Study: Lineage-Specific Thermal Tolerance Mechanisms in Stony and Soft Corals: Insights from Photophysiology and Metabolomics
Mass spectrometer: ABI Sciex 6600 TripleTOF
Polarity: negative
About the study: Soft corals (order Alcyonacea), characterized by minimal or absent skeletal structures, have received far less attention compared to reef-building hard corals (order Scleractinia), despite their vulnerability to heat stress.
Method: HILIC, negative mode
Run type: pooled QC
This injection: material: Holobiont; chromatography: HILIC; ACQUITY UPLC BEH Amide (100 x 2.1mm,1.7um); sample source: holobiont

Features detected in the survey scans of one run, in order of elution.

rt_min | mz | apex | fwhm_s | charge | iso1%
3.50 | 374.989 | 1.4e4 | 48 | - | -
3.50 | 191.054 | 1.0e4 | 4 | - | -
3.50 | 711.318 | 9.6e3 | 4 | - | -
3.50 | 157.034 | 4.8e3 | 50 | - | -
3.50 | 683.299 | 4.1e3 | 5 | 1 | 26
3.51 | 359.012 | 3.6e4 | 48 | 1 | 26
3.51 | 514.320 | 7.4e3 | 4 | 1 | 24
3.52 | 485.256 | 1.5e4 | 4 | 1 | 25
3.52 | 250.143 | 3.5e3 | 114 | - | -
3.52 | 714.347 | 3.1e3 | 5 | - | -
3.52 | 645.304 | 2.4e3 | 4 | 1 | 36
3.53 | 250.037 | 7.0e3 | 6 | - | -
3.53 | 362.070 | 3.8e3 | 4 | - | -
3.53 | 484.304 | 3.4e3 | 4 | - | -
3.53 | 223.027 | 2.8e3 | 19 | - | -
3.53 | 705.328 | 2.5e3 | 5 | - | -
3.54 | 231.061 | 2.8e4 | 3 | 1 | 10
3.54 | 394.158 | 1.4e4 | 4 | 1 | 23
3.54 | 344.036 | 1.1e4 | 48 | - | -
3.54 | 196.027 | 9.5e3 | 3 | - | -
3.54 | 224.102 | 6.1e3 | 8 | 1 | 12
3.54 | 349.148 | 4.2e3 | 8 | 1 | 32
3.54 | 213.050 | 2.4e3 | 3 | - | -
3.56 | 556.356 | 2.5e3 | 4 | - | -
3.57 | 280.047 | 7.6e3 | 3 | - | -
3.59 | 261.027 | 3.5e4 | 3 | 1 | 8
3.59 | 301.090 | 5.1e3 | 10 | 1 | 19
3.59 | 790.518 | 4.9e3 | 3 | 1 | 46
3.59 | 254.076 | 3.9e3 | 6 | 1 | 16
3.59 | 516.998 | 3.3e3 | 35 | - | -
3.59 | 459.010 | 2.3e3 | 34 | - | -
3.60 | 182.048 | 1.1e4 | 4 | - | -
3.62 | 219.174 | 3.2e3 | 80 | 1 | 16
3.62 | 550.193 | 3.1e3 | 4 | 1 | 20
3.63 | 226.118 | 2.3e3 | 5 | - | -
3.63 | 858.493 | 2.2e3 | 3 | 1 | 54
3.63 | 344.997 | 2.2e3 | 4 | 1 | 23
3.64 | 187.009 | 4.3e3 | 4 | 1 | 23
3.64 | 150.041 | 3.8e3 | 5 | - | -
3.64 | 202.988 | 2.8e3 | 3 | - | -
3.64 | 312.074 | 2.6e3 | 4 | - | -
3.65 | 129.018 | 1.1e4 | 3 | - | -
3.65 | 174.015 | 4.6e3 | 3 | - | -
3.65 | 293.012 | 2.5e3 | 3 | - | -
3.66 | 136.076 | 7.8e3 | 4 | 1 | 8
3.67 | 451.190 | 6.9e3 | 3 | 1 | 19
3.67 | 238.037 | 4.9e3 | 3 | - | -
3.67 | 408.184 | 3.3e3 | 4 | - | -
3.67 | 265.047 | 2.4e3 | 4 | - | -
3.68 | 565.320 | 3.8e3 | 3 | - | -
3.68 | 654.282 | 2.9e3 | 6 | 1 | 61
3.68 | 371.226 | 2.4e3 | 15 | 1 | 18
3.69 | 536.292 | 3.2e3 | 3 | 1 | 30
3.70 | 557.324 | 3.2e4 | 5 | 1 | 29
3.70 | 705.326 | 8.3e3 | 6 | 1 | 36
3.70 | 687.315 | 5.7e3 | 7 | 1 | 47
3.71 | 332.979 | 3.5e3 | 48 | - | -
3.71 | 570.276 | 2.7e3 | 4 | 1 | 48
3.71 | 729.303 | 2.5e3 | 3 | 1 | 47
3.73 | 643.282 | 2.6e4 | 4 | 1 | 31
3.73 | 280.047 | 1.2e4 | 3 | 1 | 9
3.73 | 317.001 | 9.1e3 | 48 | - | -
3.74 | 292.123 | 1.4e4 | 3 | 1 | 11
3.74 | 155.093 | 7.8e3 | 4 | - | -
3.74 | 355.119 | 4.3e3 | 3 | - | -
3.74 | 124.983 | 3.3e3 | 3 | - | -
3.74 | 183.087 | 2.6e3 | 3 | - | -
3.74 | 261.122 | 2.1e3 | 4 | - | -
3.75 | 61.988 | 3.0e4 | 67 | - | -
3.75 | 792.495 | 8.9e3 | 3 | 1 | 44
3.75 | 508.263 | 4.5e3 | 3 | - | -
3.75 | 715.252 | 2.6e3 | 3 | - | -
3.78 | 599.314 | 5.9e3 | 5 | 1 | 34
3.78 | 574.301 | 4.8e3 | 4 | 1 | 25
3.79 | 552.323 | 6.9e3 | 6 | 1 | 28
3.79 | 219.003 | 6.2e3 | 48 | - | -
3.79 | 1131.623 | 3.0e3 | 3 | 1 | 43
3.80 | 550.307 | 7.1e3 | 4 | 1 | 22
3.80 | 213.050 | 3.1e3 | 4 | - | -
3.80 | 568.262 | 2.8e3 | 4 | 1 | 38
3.80 | 1073.610 | 2.4e3 | 4 | 1 | 34
3.80 | 1077.648 | 2.1e3 | 3 | 1 | 57
3.81 | 236.065 | 1.7e4 | 3 | - | -
3.81 | 257.060 | 3.0e3 | 5 | - | -
3.82 | 1111.650 | 2.5e4 | 3 | 1 | 62
3.82 | 166.052 | 1.5e4 | 6 | 1 | 7
3.82 | 228.063 | 1.2e4 | 3 | - | -
3.82 | 141.016 | 6.7e3 | 50 | - | -
3.82 | 368.084 | 4.9e3 | 7 | 1 | 29
3.82 | 560.193 | 3.9e3 | 4 | 1 | 25
3.82 | 303.063 | 3.5e3 | 6 | - | -
3.82 | 265.048 | 3.5e3 | 5 | - | -
3.82 | 1081.788 | 3.2e3 | 4 | 1 | 51
3.82 | 229.049 | 3.2e3 | 6 | - | -
3.82 | 79.957 | 2.9e3 | 6 | - | -
3.82 | 294.980 | 2.1e3 | 6 | - | -
3.83 | 182.048 | 4.0e4 | 6 | 1 | 7
3.83 | 1051.632 | 2.4e4 | 3 | 1 | 62
3.83 | 159.013 | 8.0e3 | 66 | - | -
3.83 | 136.990 | 6.9e3 | 6 | - | -
3.83 | 1049.614 | 6.3e3 | 3 | 1 | 59
3.83 | 1109.640 | 5.8e3 | 3 | 1 | 56
3.83 | 106.980 | 5.7e3 | 6 | - | -
3.83 | 220.994 | 5.6e3 | 49 | - | -
3.83 | 387.221 | 5.5e3 | 6 | 1 | 17
3.83 | 606.283 | 5.5e3 | 5 | 1 | 38
3.83 | 689.332 | 5.2e3 | 5 | 1 | 36
3.83 | 196.061 | 5.1e3 | 4 | 1 | 11
3.83 | 562.174 | 4.8e3 | 4 | 1 | 22
3.83 | 264.968 | 4.2e3 | 6 | - | -
3.83 | 304.051 | 4.1e3 | 4 | 1 | 15
3.83 | 242.076 | 3.7e3 | 6 | - | -
3.83 | 1114.646 | 3.4e3 | 3 | - | -
3.83 | 622.263 | 3.2e3 | 4 | 1 | 29
3.83 | 274.040 | 3.1e3 | 6 | - | -
3.83 | 147.029 | 3.0e3 | 7 | - | -
3.83 | 729.236 | 2.9e3 | 4 | - | -
3.83 | 546.275 | 2.7e3 | 4 | 1 | 29
3.83 | 527.311 | 2.4e3 | 4 | - | -
3.83 | 470.293 | 2.3e3 | 5 | - | -
3.83 | 393.134 | 2.2e3 | 4 | - | -
3.83 | 314.060 | 2.2e3 | 4 | - | -
3.84 | 647.314 | 3.7e4 | 4 | 1 | 37
3.84 | 601.349 | 1.1e4 | 4 | 1 | 23
3.84 | 431.228 | 1.0e4 | 4 | 1 | 30
3.84 | 627.347 | 7.2e3 | 3 | - | -
3.84 | 259.058 | 3.9e3 | 6 | - | -
3.84 | 338.074 | 3.5e3 | 6 | 1 | 30
3.85 | 522.278 | 3.2e4 | 4 | 1 | 27
3.85 | 643.283 | 2.3e4 | 3 | 1 | 34
3.85 | 1085.636 | 1.8e4 | 3 | 1 | 54
3.85 | 1025.616 | 1.7e4 | 3 | 1 | 41
3.85 | 619.306 | 1.3e4 | 4 | 1 | 30
3.85 | 1083.622 | 9.1e3 | 3 | 1 | 58
3.85 | 1023.601 | 8.7e3 | 3 | 1 | 53
3.85 | 613.317 | 2.5e3 | 6 | - | -
3.86 | 555.344 | 4.1e3 | 4 | 1 | 30
3.87 | 510.314 | 1.1e4 | 4 | 1 | 27
3.87 | 200.055 | 2.9e3 | 7 | - | -
3.89 | 413.101 | 3.1e4 | 3 | 1 | 14
3.89 | 508.299 | 9.8e3 | 4 | 1 | 24
3.89 | 386.083 | 6.1e3 | 4 | 1 | 18
3.89 | 681.305 | 4.9e3 | 3 | 1 | 46
3.90 | 757.305 | 2.2e3 | 3 | - | -
3.91 | 548.293 | 1.9e4 | 4 | 1 | 26
3.91 | 597.300 | 1.6e4 | 3 | 1 | 32
3.92 | 828.476 | 4.7e3 | 4 | 1 | 48
3.92 | 169.061 | 2.9e3 | 8 | - | -
3.93 | 482.285 | 3.2e3 | 4 | 1 | 15
3.94 | 989.669 | 2.9e3 | 4 | 1 | 56
3.95 | 240.061 | 4.1e3 | 6 | - | -
3.96 | 571.284 | 8.4e3 | 3 | - | -
3.97 | 705.329 | 7.3e3 | 7 | 1 | 33
3.97 | 711.434 | 4.4e3 | 4 | 1 | 45
3.98 | 401.238 | 8.6e3 | 6 | 1 | 18
3.98 | 151.014 | 7.1e3 | 3 | - | -
3.98 | 274.992 | 2.8e3 | 11 | 1 | 21
4.00 | 195.004 | 7.6e3 | 3 | - | -
4.00 | 107.024 | 4.1e3 | 3 | - | -
4.02 | 259.012 | 3.6e4 | 3 | 1 | 5
4.02 | 268.995 | 1.4e4 | 3 | - | -
4.02 | 215.113 | 1.3e4 | 3 | 1 | 9
4.02 | 333.046 | 1.0e4 | 3 | - | -
4.02 | 241.081 | 5.0e3 | 3 | - | -
4.04 | 231.119 | 2.0e4 | 3 | - | -
4.04 | 488.269 | 2.0e4 | 2 | 1 | 24
4.04 | 124.983 | 1.4e4 | 3 | - | -
4.04 | 424.118 | 8.7e3 | 3 | 1 | 17
4.04 | 294.114 | 8.6e3 | 2 | - | -
4.04 | 712.325 | 8.0e3 | 4 | 1 | 40
4.04 | 421.205 | 6.0e3 | 3 | 1 | 16
4.04 | 215.066 | 5.8e3 | 2 | - | -
4.04 | 472.272 | 3.7e3 | 3 | 1 | 27
4.04 | 188.055 | 3.6e3 | 2 | - | -
4.04 | 357.212 | 2.8e3 | 3 | - | -
4.04 | 343.196 | 2.5e3 | 4 | - | -
4.04 | 739.428 | 2.2e3 | 2 | - | -
4.05 | 657.352 | 4.4e4 | 2 | 1 | 33
4.05 | 594.356 | 1.5e4 | 2 | - | -
4.05 | 228.145 | 7.8e3 | 3 | - | -
4.05 | 337.902 | 4.5e3 | 5 | - | -
4.05 | 371.227 | 4.5e3 | 4 | 1 | 21
4.05 | 147.029 | 3.9e3 | 4 | - | -
4.05 | 632.332 | 3.8e3 | 3 | - | -
4.05 | 604.287 | 2.4e3 | 11 | 1 | 51
4.05 | 631.336 | 2.2e3 | 2 | - | -
4.05 | 177.039 | 2.2e3 | 3 | - | -
4.08 | 283.076 | 2.5e4 | 6 | 1 | 9
4.08 | 256.057 | 9.5e3 | 6 | 1 | 9
4.09 | 220.081 | 4.0e3 | 7 | 1 | 12
4.12 | 431.224 | 3.3e3 | 4 | 1 | 19
4.18 | 283.026 | 3.8e3 | 13 | - | -
4.18 | 237.991 | 2.2e3 | 15 | - | -
4.20 | 282.082 | 2.4e3 | 7 | - | -
4.20 | 151.014 | 2.2e3 | 9 | - | -
4.21 | 713.301 | 3.3e3 | 3 | - | -
4.22 | 344.191 | 1.1e4 | 4 | 1 | 15
4.22 | 361.010 | 7.6e3 | 11 | - | -
4.22 | 347.165 | 3.7e3 | 4 | - | -
4.22 | 318.994 | 3.6e3 | 7 | - | -
